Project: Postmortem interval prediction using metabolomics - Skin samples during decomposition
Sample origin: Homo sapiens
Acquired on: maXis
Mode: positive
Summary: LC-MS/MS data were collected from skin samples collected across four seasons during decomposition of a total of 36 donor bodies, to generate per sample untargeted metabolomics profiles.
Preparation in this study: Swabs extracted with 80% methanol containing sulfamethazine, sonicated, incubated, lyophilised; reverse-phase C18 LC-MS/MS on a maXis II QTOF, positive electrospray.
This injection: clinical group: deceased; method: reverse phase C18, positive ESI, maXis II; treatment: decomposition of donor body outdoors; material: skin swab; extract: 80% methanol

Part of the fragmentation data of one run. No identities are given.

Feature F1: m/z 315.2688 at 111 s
102.0936 40 / 111.1083 38 / 145.1022 42 / 149.0432 100 / 155.1061 26
155.1418 34 / 194.1192 14 / 233.1887 44 / 240.1239 28 / 251.1044 46
273.1997 44 / 274.2214 50 / 279.1187 29 / 292.2334 31 / 293.1359 21
296.1863 24 / 296.2126 19 / 296.3207 9 / 297.1886 47 / 297.2863 28
299.1389 29 / 299.2612 31 / 299.9433 29 / 313.1959 32 / 313.2451 33
313.3241 28

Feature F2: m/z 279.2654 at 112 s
84.9598 11 / 113.0627 11 / 137.0792 13 / 148.9818 8 / 149.0013 11
156.1766 7 / 161.1393 7 / 163.0568 13 / 163.0840 9 / 165.1202 10
165.1355 8 / 166.1346 11 / 168.1387 15 / 177.0986 16 / 187.0697 8
195.1603 11 / 203.1067 10 / 207.0997 10 / 219.0380 14 / 219.1179 13
219.1456 7 / 220.1402 8 / 222.1178 5 / 224.2027 11 / 234.1138 10
237.1728 11 / 238.2272 9 / 260.1107 5 / 260.1514 16 / 260.1753 11
261.1408 12 / 261.1620 9 / 261.2443 23 / 263.2164 8 / 277.2363 8
279.2633 100

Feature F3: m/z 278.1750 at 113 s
97.0925 30 / 125.1001 31 / 133.1085 26 / 137.0645 38 / 139.1144 22
149.0219 36 / 151.1085 29 / 160.0947 19 / 161.0399 25 / 161.0816 25
161.1023 40 / 165.0531 34 / 166.0556 29 / 171.1384 29 / 177.0665 28
177.1465 21 / 179.1172 22 / 179.1432 42 / 185.0950 24 / 190.0981 24
193.1217 26 / 193.1703 22 / 203.0949 46 / 203.1678 32 / 205.0798 29
206.0772 18 / 219.1144 75 / 219.1479 24 / 221.0585 20 / 221.1165 100
221.1904 24 / 222.1088 39 / 260.1646 34 / 261.1842 35 / 275.1997 21
276.1671 35

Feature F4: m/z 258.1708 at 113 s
109.0635 21 / 111.1068 16 / 131.0717 21 / 147.1100 10 / 167.1429 5
171.1233 19 / 181.1194 39 / 181.1588 16 / 182.1230 10 / 184.0696 15
185.0866 26 / 195.1371 19 / 199.0930 15 / 217.1085 15 / 217.1584 20
223.1405 30 / 228.1018 22 / 241.1328 100 / 241.2126 26 / 241.2521 20
242.1463 40 / 243.1347 44 / 256.1437 10

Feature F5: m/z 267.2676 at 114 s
83.0920 30 / 98.9823 25 / 108.0863 20 / 113.0616 19 / 127.1130 15
155.1509 18 / 167.1499 8 / 169.1665 21 / 179.1788 18 / 183.1026 16
183.1776 11 / 191.1829 12 / 193.1040 14 / 195.1106 23 / 200.1553 24
205.1186 26 / 209.1491 21 / 217.1235 22 / 222.1508 20 / 225.1174 17
249.1775 24 / 250.1657 25 / 251.1523 22 / 251.2269 26 / 265.2655 11
267.2676 100

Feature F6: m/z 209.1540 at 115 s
81.0692 2 / 93.0688 2 / 95.0819 2 / 97.0646 2 / 107.0868 2
128.1132 2 / 139.1048 1 / 146.0966 2 / 154.1051 3 / 163.1524 2
179.1027 2 / 182.0923 1 / 193.1297 4 / 194.1233 5 / 209.1535 100

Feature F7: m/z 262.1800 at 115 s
97.1036 4 / 100.1133 3 / 123.1062 4 / 123.1156 4 / 125.1003 4
137.1373 3 / 160.0870 3 / 190.0953 4 / 204.0759 4 / 205.1929 4
216.1477 6 / 219.1223 2 / 227.1277 5 / 230.1175 3 / 232.1454 3
247.1418 3 / 247.1652 5 / 247.2057 5 / 247.2442 1 / 251.1545 3
262.1787 100

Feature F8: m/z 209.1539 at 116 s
95.0719 2 / 113.1001 3 / 149.0915 2 / 159.8883 2 / 190.1801 1
191.1582 3 / 191.1792 3 / 193.1290 5 / 193.1647 2 / 194.0967 1
194.1273 2 / 209.1533 100

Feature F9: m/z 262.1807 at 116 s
83.0441 4 / 97.0659 4 / 115.0785 5 / 121.0703 3 / 125.1023 5
129.0863 3 / 135.1164 4 / 153.0721 2 / 157.0384 4 / 159.1084 4
161.0985 1 / 165.1300 5 / 167.1369 4 / 188.0672 4 / 203.0908 4
203.1316 3 / 204.0881 6 / 205.2070 3 / 208.1014 3 / 219.0817 3
219.1253 9 / 219.1808 3 / 226.2231 3 / 230.1128 3 / 233.1469 2
245.1358 2 / 245.1634 3 / 246.1372 5 / 260.1682 5 / 262.1783 100

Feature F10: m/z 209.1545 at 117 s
91.9793 2 / 93.0737 2 / 97.0625 2 / 107.0908 3 / 111.0817 1
113.0964 2 / 115.0787 3 / 121.0735 2 / 164.1652 1 / 165.1244 3
167.1268 1 / 179.0986 8 / 181.1238 2 / 193.1252 4 / 194.0854 2
195.0749 1 / 209.1549 100

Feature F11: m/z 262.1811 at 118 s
122.1193 3 / 125.0942 3 / 160.0872 4 / 165.1356 4 / 168.0392 3
169.1586 5 / 180.1417 5 / 185.1331 3 / 189.0755 4 / 189.0921 6
190.1033 4 / 193.1623 5 / 203.0906 4 / 204.1150 4 / 205.1071 2
209.1876 2 / 218.1169 3 / 219.1311 11 / 221.1074 4 / 222.1161 3
232.0895 4 / 232.1372 6 / 233.2117 2 / 243.1826 4 / 244.1259 4
245.0990 3 / 245.1710 5 / 247.1690 4 / 249.7758 1 / 260.1637 4
262.1791 100

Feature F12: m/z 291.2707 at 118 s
89.0643 20 / 97.0752 30 / 101.0246 24 / 107.0621 41 / 107.0851 20
109.1085 22 / 121.1037 17 / 139.0713 23 / 151.1532 22 / 161.0652 19
171.1001 19 / 171.1219 28 / 175.1578 21 / 177.0954 59 / 178.1021 18
181.0445 28 / 193.2046 32 / 195.1492 18 / 195.1736 22 / 203.1026 25
209.1212 17 / 219.1054 33 / 221.1185 17 / 231.1303 18 / 233.1085 17
233.1558 19 / 235.1001 21 / 237.1144 100 / 255.1751 22 / 274.1706 17
275.1605 21 / 275.2304 47 / 275.2619 60 / 277.1717 18 / 289.2427 19
291.2692 97

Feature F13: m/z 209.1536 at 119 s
107.0887 2 / 111.0788 3 / 113.0561 1 / 120.0870 2 / 122.1025 2
123.0792 1 / 153.0565 1 / 165.1520 1 / 165.1734 1 / 167.1497 2
179.0950 2 / 179.1114 2 / 191.1527 2 / 192.1736 2 / 193.1137 3
194.1163 1 / 194.1420 2 / 195.1668 1 / 209.1543 100

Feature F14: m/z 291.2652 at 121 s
85.0703 11 / 97.0696 12 / 107.0711 40 / 107.0917 15 / 119.0913 14
122.0912 13 / 163.1124 15 / 164.1513 14 / 171.1015 30 / 173.1273 18
177.0531 16 / 177.0761 28 / 177.1603 23 / 179.0987 23 / 181.0594 23
191.1645 10 / 203.1165 11 / 209.8902 11 / 219.0941 14 / 219.1455 15
221.1182 28 / 229.1105 15 / 233.1477 48 / 234.1523 23 / 235.1062 16
235.1644 11 / 237.1124 100 / 243.1312 11 / 273.1719 15 / 274.1650 22
275.1759 23 / 275.2275 51 / 275.2455 52 / 278.6944 15 / 289.1699 14
291.2683 85

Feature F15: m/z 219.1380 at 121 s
97.0661 4 / 107.0685 3 / 123.1087 6 / 135.0439 4 / 135.0773 3
137.0520 3 / 143.0843 4 / 145.0894 3 / 147.1083 4 / 149.0638 2
150.0963 4 / 156.0402 3 / 161.0991 9 / 162.1372 3 / 163.0653 7
165.0474 6 / 175.1202 4 / 175.1412 2 / 177.0907 23 / 177.1301 5
178.0901 5 / 179.0978 4 / 182.8290 1 / 183.1111 3 / 191.1012 3
192.0974 1 / 201.0976 3 / 201.1208 2 / 201.1416 3 / 201.1649 3
202.1773 2 / 203.1010 3 / 203.1316 2 / 205.1098 2 / 214.0211 3
219.1352 100

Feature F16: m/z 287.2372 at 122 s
107.0020 100 / 133.0918 70 / 139.1557 81 / 173.1296 45 / 187.1209 63
189.1123 62 / 209.1257 59 / 209.1958 96 / 213.0560 19 / 235.0960 92
235.1937 37 / 245.1919 89 / 246.1888 66 / 251.2081 93 / 251.2482 41
253.2426 68 / 269.1217 49 / 269.1809 64 / 269.2622 60 / 270.1458 68
270.2314 56 / 271.2289 34 / 282.7858 55 / 285.3343 42

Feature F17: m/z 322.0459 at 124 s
85.0991 12 / 100.1160 14 / 116.1083 11 / 126.0924 16 / 133.0833 13
145.1224 9 / 149.1293 8 / 153.9811 11 / 155.1460 8 / 186.0158 12
195.1738 10 / 205.0673 11 / 206.1613 13 / 209.1490 18 / 223.1995 11
223.2196 13 / 227.9679 18 / 233.0396 10 / 233.1603 9 / 236.2112 13
245.9742 9 / 245.9937 11 / 248.0142 9 / 249.1966 12 / 260.0168 27
261.2583 9 / 263.2324 11 / 278.0139 12 / 290.0139 26 / 303.1609 12
303.2907 11 / 305.2596 15 / 305.3003 9 / 307.9948 18 / 308.0336 100
320.1166 12

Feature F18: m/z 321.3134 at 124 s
95.0900 17 / 105.0730 12 / 107.0708 18 / 151.0918 15 / 151.1517 13
156.1564 11 / 179.1820 13 / 182.1603 9 / 200.1170 17 / 205.1573 11
217.0269 12 / 223.1992 12 / 227.9762 26 / 229.9720 12 / 230.0038 29
243.1587 18 / 245.9925 24 / 248.0019 12 / 250.1514 11 / 260.0127 64
263.2440 14 / 263.2786 18 / 265.2570 18 / 266.1261 13 / 275.2736 12
278.0250 19 / 290.0029 29 / 303.2362 13 / 303.2628 10 / 303.2912 10
304.1018 12 / 305.2912 19 / 308.0285 72 / 319.1354 12 / 319.2927 19
321.3131 100

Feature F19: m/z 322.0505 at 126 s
95.0834 8 / 97.1005 19 / 100.0800 8 / 100.1158 7 / 109.1010 6
113.0959 5 / 116.1065 21 / 135.0779 5 / 141.1247 11 / 195.1678 12
195.9588 5 / 196.1777 8 / 197.8407 7 / 198.1835 5 / 209.1564 6
215.0363 9 / 215.9903 7 / 219.2167 11 / 228.0596 7 / 245.9980 12
260.0125 16 / 277.9697 5 / 278.0215 20 / 279.0188 6 / 283.2157 5
289.3065 7 / 290.0176 9 / 303.2844 11 / 304.1835 6 / 304.2951 5
305.3201 5 / 306.2536 8 / 307.9706 7 / 308.0042 13 / 308.0329 40
322.0486 100

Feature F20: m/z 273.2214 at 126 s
107.0712 47 / 111.1006 55 / 111.1141 35 / 112.1305 35 / 137.0971 32
137.1251 42 / 172.1075 30 / 180.0695 29 / 181.0927 65 / 183.1036 53
213.1249 53 / 221.1476 38 / 230.1766 55 / 236.2070 38 / 238.0917 35
253.1861 38 / 254.1149 45 / 255.1385 27 / 255.1998 14 / 255.2308 35
255.2583 100 / 257.2701 50

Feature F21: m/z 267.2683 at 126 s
109.0998 18 / 113.0562 18 / 123.1244 21 / 124.0933 8 / 168.1014 30
169.1408 28 / 169.1576 21 / 175.0767 26 / 177.1236 20 / 183.1589 21
183.1789 17 / 186.2093 20 / 190.1580 23 / 195.1696 21 / 208.1774 14
210.0803 15 / 210.1205 21 / 212.0291 15 / 213.1480 18 / 221.1814 33
231.1218 22 / 249.1672 23 / 250.1525 17 / 251.1774 13 / 251.2330 20
252.1098 5 / 267.2662 100

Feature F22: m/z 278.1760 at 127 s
107.0611 9 / 109.1053 12 / 116.1058 10 / 125.0923 11 / 149.0257 15
151.1106 10 / 161.0813 17 / 162.0983 11 / 162.9978 6 / 163.0549 6
163.0802 7 / 165.0538 7 / 166.0590 7 / 175.0789 10 / 177.0721 9
177.1221 10 / 184.0703 6 / 188.0805 8 / 191.1750 10 / 192.0892 6
194.1349 7 / 203.0766 18 / 217.0321 6 / 219.1407 16 / 220.1351 7
221.1089 40 / 222.1062 9 / 224.9361 8 / 229.0983 8 / 235.1967 10
259.2386 7 / 260.1692 22 / 261.1776 12 / 262.1049 14 / 262.2341 10
278.1751 100

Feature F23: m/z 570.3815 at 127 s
137.0672 15 / 179.1165 20 / 203.1026 31 / 204.1098 23 / 211.2097 12
219.1241 12 / 221.1181 100 / 235.1326 16 / 237.1385 11 / 251.2215 19
251.2430 13 / 263.1368 17 / 266.1451 17 / 275.1875 11 / 277.1426 20
277.1826 23 / 278.1889 16 / 291.2646 16 / 292.1790 16 / 292.2028 17
292.2851 13 / 293.2845 52 / 294.1525 20 / 294.1989 69 / 294.2594 14
295.2039 32 / 295.2896 14 / 296.2642 15 / 299.1832 17 / 305.1252 17
307.2961 14 / 336.3333 14 / 361.2777 12 / 393.3068 13 / 437.1744 18
555.4483 13

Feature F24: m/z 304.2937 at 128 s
107.0718 52 / 155.0911 100 / 155.1318 39 / 171.1073 84 / 194.1375 95
199.1517 64 / 199.1709 86 / 208.1817 75 / 209.0019 33 / 235.1885 66
247.2097 59 / 247.2359 53 / 264.1181 81 / 267.2025 97 / 268.1646 87
287.2158 19

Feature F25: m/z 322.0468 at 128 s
91.0514 27 / 100.0769 17 / 100.0983 17 / 125.1214 11 / 141.1314 23
149.1252 21 / 183.1716 21 / 205.1664 16 / 209.1975 15 / 214.9203 21
216.0480 17 / 223.2153 36 / 227.9818 16 / 232.9602 21 / 245.9959 49
252.1687 15 / 259.9753 25 / 260.0078 31 / 267.1175 9 / 269.2173 17
278.0221 78 / 279.0309 19 / 279.1705 15 / 279.2663 14 / 280.2814 21
303.2409 19 / 304.1422 23 / 304.2729 14 / 308.0266 100 / 320.2989 16

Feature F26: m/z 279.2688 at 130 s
97.0688 53 / 149.0287 53 / 163.0589 43 / 188.0788 45 / 193.1354 51
203.1052 41 / 206.0757 54 / 208.1086 51 / 221.1617 48 / 247.1190 58
261.1685 44 / 261.1921 53 / 263.2395 100

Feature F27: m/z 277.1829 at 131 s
89.0612 27 / 113.0859 29 / 122.0708 18 / 125.0549 27 / 149.0275 59
157.1011 12 / 161.0975 10 / 163.0787 32 / 165.0605 41 / 175.1080 23
175.1228 21 / 176.0780 24 / 177.0869 24 / 188.0869 23 / 199.1013 22
201.1129 25 / 203.0901 31 / 203.1136 100 / 213.2365 22 / 216.1407 30
217.1099 21 / 217.1734 18 / 219.0897 19 / 221.0801 28 / 221.1148 72
222.0814 29 / 228.1145 18 / 231.1142 26 / 261.1735 69 / 261.2393 24
275.2305 18

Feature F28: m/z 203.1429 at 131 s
107.0912 14 / 145.0930 18 / 157.0930 12 / 161.1009 13 / 170.1194 17
177.1037 13 / 185.1277 32 / 203.1437 100

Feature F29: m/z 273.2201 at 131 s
84.0859 21 / 89.0559 29 / 91.0637 9 / 97.1028 24 / 127.0428 26
143.1081 21 / 149.1301 17 / 181.1643 17 / 182.1072 16 / 201.0718 14
202.0731 21 / 211.1427 11 / 212.2380 21 / 231.1769 31 / 233.1839 19
237.2078 17 / 238.2376 20 / 239.0838 20 / 240.1471 21 / 254.1057 18
255.0908 24 / 255.1257 19 / 255.2481 37 / 255.2718 69 / 256.2778 18
257.1367 10 / 257.1883 16 / 258.1700 7 / 271.2146 27 / 273.2196 100

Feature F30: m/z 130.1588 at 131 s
129.1030 29 / 130.0893 14 / 130.1584 100

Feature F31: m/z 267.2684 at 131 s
85.1043 73 / 127.1171 78 / 169.1509 77 / 169.1654 67 / 191.1856 84
193.1876 57 / 207.1688 57 / 207.2014 34 / 216.9669 38 / 233.1046 92
234.1474 49 / 249.1682 50 / 251.1642 100 / 265.1987 59

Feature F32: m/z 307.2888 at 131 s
100.1108 98 / 107.0746 44 / 117.1069 13 / 119.0840 52 / 151.0801 32
165.1051 27 / 165.1358 59 / 167.1491 61 / 209.1878 100 / 210.1972 43
231.1808 29 / 231.2224 46 / 233.1859 39 / 235.0928 57 / 249.1521 50
249.2188 55 / 253.0861 30 / 260.0953 39 / 262.1473 50 / 263.1521 43
266.1427 32 / 277.3206 11 / 290.1481 43 / 290.1734 24 / 291.1705 31
291.1956 28 / 293.1672 64 / 305.2513 40 / 305.2917 89

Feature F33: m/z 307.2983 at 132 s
100.0715 8 / 121.0238 8 / 122.1054 6 / 141.1565 9 / 156.0745 7
163.0739 6 / 182.1720 5 / 191.0988 6 / 193.1615 6 / 195.1767 8
197.0900 7 / 207.1683 9 / 209.1479 4 / 209.1762 5 / 222.0792 9
227.1827 5 / 235.0703 6 / 235.1345 6 / 247.2221 5 / 265.1682 3
265.1951 11 / 274.1360 4 / 274.1697 7 / 289.2428 9 / 291.2019 4
291.2654 6 / 293.1669 9 / 305.2580 6 / 305.2892 16 / 307.2968 100

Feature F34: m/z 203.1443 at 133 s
119.0856 4 / 121.0986 5 / 141.0882 6 / 155.0895 10 / 159.0991 4
160.0874 8 / 161.0970 14 / 167.1530 5 / 171.1214 7 / 184.1744 5
185.1171 5 / 187.1428 8 / 203.1448 100

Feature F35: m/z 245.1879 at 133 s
101.0397 23 / 135.1109 22 / 153.0899 40 / 166.1356 15 / 173.0856 24
183.1151 15 / 188.1171 27 / 189.0886 42 / 193.1913 30 / 209.1425 18
209.1781 16 / 211.1694 25 / 214.1197 31 / 225.2231 11 / 227.1629 35
227.2336 100 / 228.0831 18 / 228.2390 23 / 229.8769 6 / 230.1280 14
231.0356 8

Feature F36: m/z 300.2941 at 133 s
109.1014 44 / 127.0760 35 / 163.1450 45 / 180.0963 42 / 181.1574 32
190.0945 17 / 199.1342 39 / 201.1001 26 / 230.1557 50 / 239.1983 32
240.2641 27 / 241.1936 27 / 241.2364 50 / 252.0972 57 / 259.1266 39
259.2039 16 / 263.1688 36 / 267.2199 11 / 276.1663 19 / 280.2713 36
282.1715 55 / 283.1185 27 / 283.1526 47 / 283.1995 80 / 283.2429 27
283.3061 100 / 284.2211 30 / 284.2874 10 / 298.2454 16 / 298.3049 52

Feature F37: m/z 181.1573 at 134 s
85.0677 16 / 101.0982 19 / 107.0883 34 / 121.1045 17 / 163.1128 34
163.1326 23 / 165.0462 15 / 165.0841 12 / 181.1571 100

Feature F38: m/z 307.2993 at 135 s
96.0919 7 / 100.0859 10 / 100.1031 10 / 106.0756 6 / 107.0684 12
114.1042 8 / 162.1136 12 / 177.1024 6 / 179.1801 7 / 189.0847 8
189.1561 10 / 195.1719 11 / 209.1234 8 / 209.1440 12 / 212.1044 6
217.2012 6 / 219.0957 6 / 227.2036 10 / 233.1416 6 / 233.2283 8
234.2246 6 / 249.2151 8 / 264.2108 7 / 264.2760 9 / 288.1190 6
289.2056 8 / 289.2551 11 / 291.1378 6 / 291.2557 8 / 291.2943 6
293.1280 7 / 305.1427 10 / 305.1630 6 / 305.2219 7 / 305.2592 12
307.3004 100

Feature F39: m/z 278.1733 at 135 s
106.0452 33 / 109.1061 32 / 121.0690 35 / 125.0936 34 / 128.0911 32
149.0165 62 / 160.0777 30 / 161.0580 31 / 161.0946 43 / 165.0568 51
177.0813 20 / 179.1442 31 / 181.1589 38 / 203.1005 31 / 204.1121 23
207.1045 31 / 216.1138 31 / 219.1407 33 / 220.1371 86 / 221.0929 26
221.1162 91 / 221.1450 45 / 222.1228 57 / 223.0913 25 / 231.1147 22
235.1348 28 / 237.1691 22 / 243.1449 57 / 250.1837 27 / 258.1207 41
259.1702 33 / 260.1709 28 / 261.1815 100 / 261.2310 40 / 263.1667 30
275.2647 23

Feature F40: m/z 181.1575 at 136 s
97.0600 16 / 107.0779 31 / 111.0840 17 / 121.0953 20 / 125.0939 13
163.1350 9 / 181.1588 100
